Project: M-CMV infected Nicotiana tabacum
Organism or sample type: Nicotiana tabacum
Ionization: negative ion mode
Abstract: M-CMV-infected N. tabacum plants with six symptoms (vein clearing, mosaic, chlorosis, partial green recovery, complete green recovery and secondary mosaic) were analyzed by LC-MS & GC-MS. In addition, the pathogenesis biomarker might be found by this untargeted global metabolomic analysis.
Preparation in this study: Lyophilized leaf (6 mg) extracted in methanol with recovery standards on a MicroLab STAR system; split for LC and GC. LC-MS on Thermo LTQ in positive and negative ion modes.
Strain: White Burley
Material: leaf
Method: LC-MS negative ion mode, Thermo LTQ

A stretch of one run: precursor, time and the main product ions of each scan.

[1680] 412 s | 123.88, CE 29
peak_mz = [61.80, 78.01, 79.59, 90.75, 91.75, 92.89, 103.76, 104.71, 105.68, 123.78];
height = [999, 14, 830, 11, 21, 16, 32, 135, 30, 482];

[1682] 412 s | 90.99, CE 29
peak_mz = [75.93, 90.65];
height = [1, 999];

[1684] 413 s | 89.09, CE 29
peak_mz = [70.90, 75.03, 88.83];
height = [3, 1, 999];

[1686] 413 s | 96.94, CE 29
peak_mz = [52.70, 96.72];
height = [28, 999];

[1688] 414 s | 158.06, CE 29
peak_mz = [111.92, 112.91, 114.07, 128.92, 138.89, 139.93, 157.97];
height = [17, 16, 8, 8, 8, 8, 999];

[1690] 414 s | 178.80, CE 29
peak_mz = [86.69, 88.81, 106.86, 113.03, 116.77, 118.85, 130.93, 133.30, 134.15, 134.79, 136.12, 140.84, 142.84, 145.90, 151.09, 152.57, 158.81, 160.86, 179.09];
height = [12, 60, 12, 17, 18, 41, 23, 16, 135, 999, 22, 13, 73, 29, 24, 11, 29, 251, 33];

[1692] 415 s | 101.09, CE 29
peak_mz = [71.89, 72.80, 81.75, 82.91, 100.74];
height = [1, 17, 11, 4, 999];

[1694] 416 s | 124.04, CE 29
peak_mz = [59.88, 61.72, 78.06, 79.59, 91.83, 92.98, 96.94, 103.80, 104.88, 105.82, 123.81];
height = [12, 999, 33, 872, 11, 18, 13, 42, 92, 22, 372];

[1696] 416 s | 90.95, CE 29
peak_mz = [70.92, 90.73];
height = [2, 999];

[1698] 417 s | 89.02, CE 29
peak_mz = [75.08, 88.76];
height = [1, 999];

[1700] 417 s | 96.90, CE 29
peak_mz = [52.79, 96.72];
height = [38, 999];

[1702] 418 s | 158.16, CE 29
peak_mz = [111.62, 112.99, 113.98, 138.94, 157.99];
height = [31, 20, 6, 14, 999];

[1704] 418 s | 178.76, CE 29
peak_mz = [88.96, 106.77, 116.80, 118.94, 120.96, 130.91, 134.79, 143.18, 149.34, 150.18, 152.81, 161.00, 179.01];
height = [18, 23, 18, 66, 12, 14, 999, 12, 25, 23, 11, 159, 34];

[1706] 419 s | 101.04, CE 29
peak_mz = [56.99, 72.80, 81.80, 100.77];
height = [2, 15, 19, 999];

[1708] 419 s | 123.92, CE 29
peak_mz = [59.88, 61.62, 79.68, 91.72, 92.79, 103.85, 104.93, 105.86, 123.85];
height = [12, 999, 867, 14, 26, 26, 56, 53, 408];

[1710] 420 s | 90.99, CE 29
peak_mz = [89.93, 90.78];
height = [117, 999];

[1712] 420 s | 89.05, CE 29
peak_mz = [70.88, 88.68];
height = [4, 999];

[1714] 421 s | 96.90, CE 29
peak_mz = [52.73, 96.75];
height = [33, 999];

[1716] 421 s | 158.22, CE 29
peak_mz = [111.83, 112.81, 114.97, 128.94, 138.99, 158.09];
height = [12, 18, 7, 5, 22, 999];

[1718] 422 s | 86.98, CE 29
peak_mz = [85.80, 86.77];
height = [94, 999];

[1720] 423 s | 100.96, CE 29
peak_mz = [72.92, 81.88, 82.88, 100.78];
height = [11, 20, 3, 999];

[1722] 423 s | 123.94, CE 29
peak_mz = [60.89, 61.71, 79.55, 92.14, 92.91, 103.92, 104.96, 107.83, 123.83];
height = [11, 999, 897, 12, 17, 19, 49, 19, 312];

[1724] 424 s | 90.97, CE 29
peak_mz = [60.96, 72.97, 89.00, 90.85];
height = [1, 1, 5, 999];

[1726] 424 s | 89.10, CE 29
peak_mz = [70.88, 74.93, 88.75];
height = [1, 1, 999];

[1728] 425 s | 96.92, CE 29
peak_mz = [52.75, 78.89, 96.71];
height = [32, 1, 999];

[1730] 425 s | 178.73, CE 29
peak_mz = [112.87, 118.90, 131.00, 133.04, 134.83, 142.95, 160.82];
height = [20, 17, 12, 16, 999, 27, 199];

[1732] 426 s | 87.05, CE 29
peak_mz = [85.91, 86.78];
height = [76, 999];

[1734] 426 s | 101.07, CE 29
peak_mz = [72.79, 75.92, 81.93, 82.91, 100.83];
height = [14, 1, 8, 6, 999];

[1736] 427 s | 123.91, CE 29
peak_mz = [59.80, 61.73, 79.65, 92.33, 103.86, 104.89, 105.90, 123.82];
height = [23, 999, 992, 16, 13, 73, 12, 392];

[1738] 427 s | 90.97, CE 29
peak_mz = [89.81, 90.68];
height = [59, 999];

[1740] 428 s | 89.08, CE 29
peak_mz = [88.02, 88.70];
height = [145, 999];

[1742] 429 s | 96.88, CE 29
peak_mz = [52.73, 62.98, 96.61];
height = [30, 1, 999];

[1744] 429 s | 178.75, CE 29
peak_mz = [88.81, 112.86, 114.86, 116.94, 118.86, 130.87, 132.93, 134.75, 141.05, 142.85, 149.97, 160.40, 161.06, 178.92];
height = [30, 17, 11, 10, 26, 20, 11, 999, 18, 42, 10, 26, 193, 18];

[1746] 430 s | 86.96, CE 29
peak_mz = [85.69, 86.67];
height = [91, 999];

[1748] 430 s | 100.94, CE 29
peak_mz = [56.93, 72.89, 73.99, 74.90, 81.83, 100.74];
height = [2, 11, 2, 1, 22, 999];

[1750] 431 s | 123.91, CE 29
peak_mz = [59.72, 61.69, 63.84, 68.99, 78.86, 79.67, 91.95, 103.85, 104.88, 105.81, 123.86];
height = [21, 999, 13, 16, 92, 663, 17, 26, 91, 23, 368];

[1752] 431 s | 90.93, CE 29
peak_mz = [70.96, 72.90, 77.07, 90.80];
height = [1, 1, 1, 999];

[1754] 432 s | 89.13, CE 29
peak_mz = [87.94, 88.84];
height = [101, 999];

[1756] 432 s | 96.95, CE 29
peak_mz = [52.76, 96.62];
height = [32, 999];

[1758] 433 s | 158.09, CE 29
peak_mz = [96.92, 110.99, 111.67, 112.89, 113.78, 138.89, 139.96, 157.97];
height = [8, 11, 13, 17, 13, 15, 8, 999];
